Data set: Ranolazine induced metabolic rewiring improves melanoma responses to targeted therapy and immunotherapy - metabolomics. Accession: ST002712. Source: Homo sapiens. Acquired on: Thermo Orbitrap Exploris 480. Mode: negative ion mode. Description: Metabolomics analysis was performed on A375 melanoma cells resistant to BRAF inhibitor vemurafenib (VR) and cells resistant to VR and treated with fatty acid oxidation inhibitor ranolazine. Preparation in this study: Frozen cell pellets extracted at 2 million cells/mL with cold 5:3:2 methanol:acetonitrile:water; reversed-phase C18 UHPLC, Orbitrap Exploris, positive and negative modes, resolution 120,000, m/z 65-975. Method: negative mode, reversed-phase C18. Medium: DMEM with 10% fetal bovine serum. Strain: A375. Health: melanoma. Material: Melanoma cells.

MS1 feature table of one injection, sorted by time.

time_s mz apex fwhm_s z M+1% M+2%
110 281.143 6.7e4 2 - - -
110 373.223 5.5e4 2 - - -
110 176.079 5.3e4 4 - - -
110 157.069 4.5e5 4 - - -
110 185.082 3.9e5 4 - - -
110 343.176 1.8e5 5 - - -
110 289.166 1.5e5 3 - - -
110 267.124 1.3e5 8 - - -
110 411.188 1.3e5 3 - - -
110 297.065 1.2e5 8 - - -
110 103.040 1.1e5 14 - - -
110 537.665 9.7e4 2 2 46 -
110 301.121 9.3e4 2 - - -
110 312.973 7.7e4 1 - - -
110 229.067 6.8e4 4 - - -
110 285.126 6.3e4 2 - - -
110 390.185 6.0e4 5 - - -
110 113.989 5.5e4 5 - - -
110 122.025 5.0e4 8 - - -
110 87.009 4.2e5 1 - - -
110 101.024 3.9e5 22 - - -
110 500.658 3.0e5 2 2 57 -
110 363.061 2.4e5 3 - - -
110 279.127 2.0e5 4 - - -
110 524.658 1.4e5 2 - - -
110 365.137 1.4e5 3 - - -
110 275.114 1.4e5 7 - - -
110 344.979 8.2e4 5 - - -
110 311.114 7.9e4 4 - - -
110 377.076 7.8e4 3 - - -
110 167.071 7.3e4 12 - - -
110 406.172 7.0e4 4 - - -
110 321.111 6.7e4 2 - - -
110 379.153 5.7e4 2 - - -
111 187.134 6.3e5 2 1 12 -
111 229.145 5.2e5 5 - - -
111 301.096 4.6e5 5 - - -
111 375.166 4.1e5 4 1 18 -
111 115.077 3.6e5 5 - - -
111 303.145 2.5e5 5 - - -
111 367.032 1.9e5 4 - - -
111 307.095 1.9e5 2 1 28 -
111 225.113 1.6e5 9 - - -
111 392.156 1.4e5 3 - - -
111 177.095 9.9e4 2 - - -
111 74.991 8.7e4 5 - - -
111 183.066 7.3e4 4 - - -
111 242.074 7.0e4 4 - - -
111 381.048 6.4e4 2 - - -
111 121.030 5.9e5 3 - - -
111 300.102 4.9e5 6 - - -
111 228.161 4.3e5 2 - - -
111 93.001 3.5e5 4 - - -
111 227.399 2.6e5 5 - - -
111 305.124 2.5e5 3 - - -
111 513.665 1.9e5 2 - - -
111 161.046 1.8e5 27 - - -
111 359.135 1.5e5 4 - - -
111 391.197 1.1e5 11 - - -
111 450.198 8.4e4 2 - - -
111 117.056 8.2e4 15 - - -
111 281.088 7.9e4 6 - - -
111 435.019 6.9e4 5 - - -
111 276.058 6.6e4 6 - - -
111 334.159 6.1e4 4 - - -
111 207.051 6.1e4 9 - - -
111 169.051 6.1e4 5 - - -
111 503.109 5.8e4 4 - - -
111 221.067 6.4e5 5 1 9 -
111 501.665 3.6e5 2 2 51 -
111 115.040 3.1e5 49 - - -
111 362.970 2.5e5 2 - - -
111 303.109 2.1e5 4 - - -
111 377.022 2.1e5 4 - - -
111 301.041 2.0e5 4 - - -
111 194.989 1.1e5 6 - - -
111 398.951 7.7e4 7 - - -
111 539.175 7.5e4 2 - - -
111 423.179 7.1e4 2 - - -
111 354.925 6.9e4 5 - - -
111 276.992 6.7e4 5 - - -
111 466.939 6.4e4 4 - - -
111 363.203 5.8e4 6 - - -
111 334.115 5.7e4 3 - - -
111 404.201 5.4e4 4 - - -
111 273.171 5.0e4 2 - - -
111 257.103 6.7e5 4 1 14 -
111 241.108 4.2e5 3 1 14 -
111 318.980 2.9e5 2 - - -
111 305.161 2.6e5 5 - - -
111 248.961 2.4e5 7 - - -
111 155.071 1.8e5 8 - - -
111 377.182 1.6e5 3 - - -
111 363.166 1.6e5 5 - - -
111 249.153 1.2e5 2 - - -
111 130.051 8.9e4 56 - - -
111 375.053 8.4e4 6 - - -
111 445.138 7.8e4 5 - - -
111 457.056 5.7e4 2 - - -
111 304.148 5.0e4 2 - - -
